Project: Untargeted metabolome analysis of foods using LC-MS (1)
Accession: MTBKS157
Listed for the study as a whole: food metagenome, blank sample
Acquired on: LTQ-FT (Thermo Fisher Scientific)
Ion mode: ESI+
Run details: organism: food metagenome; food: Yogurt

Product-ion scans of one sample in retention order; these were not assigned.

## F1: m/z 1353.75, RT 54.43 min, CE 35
735.2692|430
883.6674|218
916.5408|141
1086.8843|89
1135.7960|72
1179.8813|80
1235.5715|999
1254.9758|503
1322.4468|510

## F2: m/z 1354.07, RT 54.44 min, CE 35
1338.7891|999

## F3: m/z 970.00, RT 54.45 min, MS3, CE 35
338.5722|221
435.4730|590
453.2715|90
507.2270|193
640.6819|277
723.5325|391
737.3036|999
773.4156|458
865.7291|296

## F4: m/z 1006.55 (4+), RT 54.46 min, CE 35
342.0918|46
517.3826|33
908.7643|53
916.5250|38
969.2542|110
989.4717|63
1032.5922|59
1045.0630|34
1057.6123|42
1183.5275|100
1654.5524|41
1816.8391|36
1829.0475|108
1862.7157|452
1881.8534|56
1905.8597|31
1906.6986|33
1930.1052|999
1935.0897|45
1941.3065|36
1955.0140|486
1957.9152|93
1959.0795|36
1963.2479|273
1965.2982|116
1971.8629|560
1974.8783|102
1975.6840|712
1976.5203|57
1983.1644|116
1987.7811|42
1989.0339|121
1991.3489|338
1997.1140|64
1998.1956|36
1999.6171|81

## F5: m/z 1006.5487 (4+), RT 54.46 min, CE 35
910.5780|44
935.9170|59
1721.5465|70
1811.8536|138
1828.6461|47
1833.5623|36
1845.8826|35
1849.7335|60
1854.9607|86
1902.2736|244
1909.1273|47
1909.8710|113
1914.3015|36
1920.0490|232
1925.3766|52
1926.9988|37
1928.9203|76
1932.9862|391
1935.7898|32
1938.6801|999
1939.5756|100
1941.7208|38
1952.6122|69
1953.9529|39
1955.9622|209
1956.6111|58
1959.5165|260
1960.4213|714
1962.5217|358
1964.4963|614
1965.4823|58
1967.2102|125
1971.1453|33
1985.1888|724
1989.1580|127
1997.8131|35

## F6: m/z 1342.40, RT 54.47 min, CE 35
835.5519|806
956.3979|337
1080.7606|999
1134.3265|640
1196.2134|140
1239.4026|205
1267.6019|176
1285.9685|444
1314.1885|469
1324.0991|718

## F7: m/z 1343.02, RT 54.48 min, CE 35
493.3490|438
615.8843|272
721.4592|999
757.3713|133
836.3041|899
1089.5468|234
1098.5244|512

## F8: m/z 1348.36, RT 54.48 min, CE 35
363.8512|176
453.4663|335
571.1885|396
785.9536|999
894.3063|597
993.2738|271
1178.8315|272
1235.7179|679
1242.1792|799
1283.9806|502
1334.8945|421

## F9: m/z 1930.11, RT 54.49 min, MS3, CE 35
1181.0952|48
1592.5798|49
1660.8774|34
1788.7214|30
1796.9292|61
1816.7864|357
1820.6704|37
1822.5422|342
1831.4678|35
1832.6655|182
1834.9045|36
1840.4880|277
1845.3916|127
1846.4744|450
1852.8889|63
1857.3914|50
1867.3340|143
1877.7759|454
1878.6582|41
1882.6482|36
1891.2036|80
1892.8308|999
1894.4573|62
1895.4531|71
1897.6860|202
1899.3640|28
1901.3413|265
1904.0029|230
1905.8796|38
1906.6626|291
1909.7922|36
1912.6201|68
1914.6453|53
1916.3123|46
1921.3162|49
1926.0544|89

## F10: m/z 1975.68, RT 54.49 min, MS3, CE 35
1805.6121|24
1829.1694|31
1835.1240|42
1837.6331|26
1842.4211|27
1851.5518|59
1856.0100|165
1860.7734|29
1862.1606|34
1864.2778|58
1866.8413|69
1874.5413|57
1877.1226|118
1879.6572|188
1888.4338|229
1898.1780|24
1899.8040|21
1902.1399|61
1908.2878|44
1916.5269|25
1920.2253|127
1924.9846|40
1927.3022|999
1930.7605|62
1935.8123|56
1937.2461|58
1943.3430|36
1945.0911|30
1947.5461|123
1950.7288|202
1954.2205|55
1962.6611|67
1971.0439|52
1971.7590|24
1972.8696|113

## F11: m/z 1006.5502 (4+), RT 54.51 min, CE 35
935.3479|39
992.7108|28
1898.9553|150
1906.7611|26
1920.0138|38
1944.0515|74
1945.7885|24
1953.7428|41
1956.3466|90
1956.9530|51
1962.6687|23
1969.5570|26
1972.5409|23
1978.7166|31
1980.5714|36
1981.7872|999
1983.3363|22
1985.7706|23
1992.3513|413
1996.4816|140
1998.7677|421

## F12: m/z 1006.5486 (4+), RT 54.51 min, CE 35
583.5293|41
708.5841|51
908.7002|82
956.7035|107
964.9446|67
968.2275|348
969.3500|436
979.7019|45
989.7269|265
1039.5466|54
1057.6584|170
1228.8594|66
1287.0692|57
1483.9926|65
1688.5060|73
1844.0808|46
1894.0280|45
1902.6227|58
1933.0292|67
1937.7268|67
1957.4633|108
1960.0004|161
1960.7699|42
1962.7268|999
1968.3300|340
1971.1322|58
1975.6595|75
1977.6918|204
1982.4865|105
1983.3323|47
1984.9647|138
1990.7286|50
1994.8165|189
1996.1183|48
1997.8590|206
1999.2731|103

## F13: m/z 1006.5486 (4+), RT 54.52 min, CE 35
1871.2509|196
1885.4554|139
1918.6848|25
1920.2218|103
1920.9635|64
1933.1041|77
1935.0452|32
1942.5865|369
1943.9127|48
1945.9095|53
1947.4695|29
1951.5155|233
1956.4171|208
1959.0701|213
1962.7948|52
1966.4156|29
1967.8778|207
1968.7726|358
1971.6111|53
1973.6110|79
1974.8456|355
1975.5916|54
1978.2996|439
1979.6736|95
1981.3405|82
1982.7255|65
1983.5739|215
1986.6233|754
1987.8248|59
1991.7435|999
1993.0529|179

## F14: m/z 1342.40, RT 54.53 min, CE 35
363.2666|121
553.0899|179
631.4124|66
737.1447|477
778.5807|182
783.4827|783
893.7300|168
934.3766|238
1012.6448|231
1057.4930|151
1060.7633|159
1206.7827|53
1216.4556|73
1285.9636|999
1292.2925|283

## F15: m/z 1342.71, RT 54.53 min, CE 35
475.0290|132
731.7448|43
846.7555|59
871.0834|36
908.9222|59
968.4866|220
1057.8678|190
1067.0684|144
1071.5256|54
1096.4880|59
1156.3066|36
1172.9578|999
1228.5302|90
1241.9041|136
1254.3367|129
1259.8373|173
1262.1071|57
1266.1604|353
1282.6372|41
1283.7679|71
1287.3062|26
1291.8754|153
1314.0367|103

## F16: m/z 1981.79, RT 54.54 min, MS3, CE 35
1761.8306|77
1769.0925|175
1836.7854|54
1846.7239|42
1859.5938|44
1865.2302|630
1873.5286|84
1876.8679|69
1886.9314|242
1898.6509|53
1899.2507|49
1905.0681|48
1907.0276|78
1908.6572|636
1909.8870|54
1912.7380|73
1914.3528|45
1915.3943|115
1917.5588|41
1921.8372|76
1926.7422|494
1934.4946|284
1936.7366|309
1940.6970|67
1942.3147|62
1943.2305|72
1945.6516|68
1957.9255|50
1959.1152|130
1960.5991|201
1961.6350|173
1963.8066|142
1966.6951|54
1971.0764|160
1977.4651|341
1978.3730|999

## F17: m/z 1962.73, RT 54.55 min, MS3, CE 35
1664.5198|21
1800.4285|45
1816.0833|92
1825.2803|40
1831.1282|26
1840.2644|103
1855.3621|167
1857.8516|22
1862.6248|97
1873.0134|32
1876.0281|62
1889.9028|33
1902.1702|24
1907.0076|46
1908.1973|122
1908.8679|32
1911.4983|48
1924.3594|81
1927.7683|999
1929.6355|42
1935.2847|36
1937.1580|21
1942.5251|26
1943.6941|474
1948.1633|97
1953.7986|213
1955.7795|27
1956.9941|20
1959.0398|34

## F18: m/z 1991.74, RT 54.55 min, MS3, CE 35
1767.5847|115
1796.3088|53
1830.0229|76
1831.2283|35
1867.3931|178
1886.8679|38
1891.8914|49
1902.2175|53
1904.9919|36
1907.2534|37
1922.9617|52
1924.3413|139
1930.4485|38
1932.7839|78
1933.4624|105
1934.1909|59
1936.1367|499
1941.1636|43
1941.9377|64
1944.9280|85
1953.1321|107
1956.0735|333
1958.0881|119
1960.3447|324
1967.7773|999
1972.0364|63
1972.7141|184
1973.4065|220
1974.6199|36
1976.7578|88
1979.0872|683
1980.0732|478
1981.6553|43
1985.8225|99
1987.0544|65
1989.2517|93

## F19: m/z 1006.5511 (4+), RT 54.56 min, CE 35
980.0388|53
1057.1692|42
1395.6735|53
1817.7640|370
1872.6622|342
1875.6334|62
1877.2220|62
1881.6461|110
1882.9791|216
1904.2853|627
1919.3982|107
1928.3817|292
1931.5048|201
1937.7898|109
1939.0621|104
1943.7762|91
1944.4847|339
1947.4012|46
1955.3412|132
1956.9871|61
1959.2440|122
1960.5286|432
1965.2704|235
1967.0057|361
1970.4381|107
1971.5585|265
1979.8197|470
1982.0807|999
1983.1639|478
1986.6368|150
1989.3339|63
1992.2112|112
1994.1770|202
1997.2479|222
1999.2561|186
1999.9598|219

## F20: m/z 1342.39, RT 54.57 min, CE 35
500.2674|82
633.0569|308
835.5833|68
902.5775|149
959.5621|486
1095.2075|314
1216.6770|487
1254.4048|999
1324.6846|174

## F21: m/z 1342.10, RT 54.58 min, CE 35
440.2582|174
576.3545|999
818.1008|633
846.1371|431
910.5795|608
957.7952|220
1176.6838|564
1271.7668|408

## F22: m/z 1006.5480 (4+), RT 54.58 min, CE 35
876.7295|40
984.7312|36
1739.0341|38
1866.8175|161
1871.9425|211
1889.6044|68
1896.2810|112
1903.0500|813
1908.2620|164
1919.5897|59
1934.6556|43
1936.6779|256
1941.4862|55
1946.2771|87
1950.1156|115
1955.1515|70
1956.9050|42
1957.5092|51
1959.1923|878
1959.9740|54
1962.1204|88
1969.1781|444
1970.0944|82
1976.5858|125
1979.6628|191
1980.9073|999
1982.5009|102
1984.1310|37
1986.0248|65
1988.2657|875
1990.2587|76
1992.7140|149
1994.3508|37
1996.0116|46
1998.0514|87
1998.6794|290

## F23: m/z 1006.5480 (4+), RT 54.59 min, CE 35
684.9023|80
814.1115|85
933.6833|77
968.0740|169
971.0504|127
979.8213|105
990.8154|108
1207.4541|73
1673.8226|104
1816.7131|68
1841.2380|81
1850.9535|128
1897.0707|77
1901.3073|143
1908.6718|336
1913.7117|241
1923.1605|68
1927.2963|327
1934.9943|172
1936.3312|369
1937.1091|999
1949.5374|80
1957.5739|172
1965.7770|83
1970.0062|122
1972.6315|135
1977.2338|229
1978.1398|728
1981.9760|72
1982.6340|630
1983.4615|372
1984.4768|174
1987.1023|72
1994.5433|261
1995.1908|603
1997.5988|254

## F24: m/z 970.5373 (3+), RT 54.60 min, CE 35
576.5073|113
632.9581|146
731.1290|317
742.3942|125
795.6110|190
859.4529|250
879.8978|161
882.5389|146
893.8176|308
898.6994|169
916.4454|142
931.5012|743
941.1204|589
997.6479|244
1029.5321|320
1054.0508|102
1084.6023|282
1094.7822|132
1151.8130|236
1192.5778|264
1235.3218|677
1320.4985|196
1340.2773|999
1396.8164|137
1449.5685|210
1758.8951|110
1815.8986|104
1927.7242|118
1947.4352|97
1964.1383|163
1966.9231|577
1971.4237|268
1979.1327|116
1979.7643|237
1980.7834|291
1995.8021|261

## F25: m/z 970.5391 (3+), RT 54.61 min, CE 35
576.4818|187
632.9818|59
730.8799|135
731.5316|92
742.5116|122
795.4801|91
803.3163|66
859.4876|118
860.1638|103
880.0865|135
893.9714|145
898.7173|88
916.3933|100
931.6830|999
932.8448|87
941.2413|497
997.8774|140
1029.4290|305
1030.5942|77
1084.8071|322
1094.8215|84
1095.8616|59
1127.8677|53
1151.7866|130
1192.4880|125
1235.3275|657
1320.5195|105
1340.4689|978
1449.5862|120
1758.6936|92
1932.6544|142
1953.1935|92
1979.3837|98
1991.5797|130
1992.7711|78
1996.3314|189

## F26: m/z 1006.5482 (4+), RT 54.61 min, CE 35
410.4999|23
452.1686|21
892.2056|31
924.5177|20
990.1696|36
1369.0303|21
1429.9893|24
1874.2911|31
1888.8459|34
1907.3474|20
1929.7927|65
1934.4725|35
1937.8248|65
1943.4930|56
1952.0536|21
1953.4592|78
1959.1693|48
1964.4171|41
1965.9314|147
1966.8097|31
1970.5745|207
1971.2426|23
1973.6398|28
1976.4905|361
1978.4940|109
1979.9163|21
1981.2235|331
1986.2899|98
1988.6637|999
1990.4935|57
1991.5668|86
1992.3816|78
1996.2814|93
1998.3416|24

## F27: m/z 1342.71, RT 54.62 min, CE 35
720.6703|120
1032.7605|189
1057.6927|999
1074.7715|411
1181.4581|147
1255.4832|198
1299.9017|225

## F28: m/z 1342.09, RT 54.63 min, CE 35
581.8940|127
916.8845|276
917.9200|237
1029.3679|430
1151.5300|185
1215.2771|999
1313.9181|240

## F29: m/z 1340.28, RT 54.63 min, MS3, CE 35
693.3311|549
733.1908|625
764.5597|69
830.2287|999
1008.0117|718
1054.2999|132
1157.5739|156
1174.7207|307
1199.7854|335
1222.4186|413
1242.2255|923
1247.7305|95

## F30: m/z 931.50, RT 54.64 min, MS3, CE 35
382.1223|151
511.0134|471
559.2348|104
665.8491|133
737.1904|461
756.8989|289
769.4420|305
781.5567|213
787.3547|425
788.0681|353
801.3283|497
803.2991|123
814.8978|324
823.5225|396
826.1832|514
827.3789|365
880.1188|999
882.5953|936
884.7713|689
886.9242|271
916.2270|448
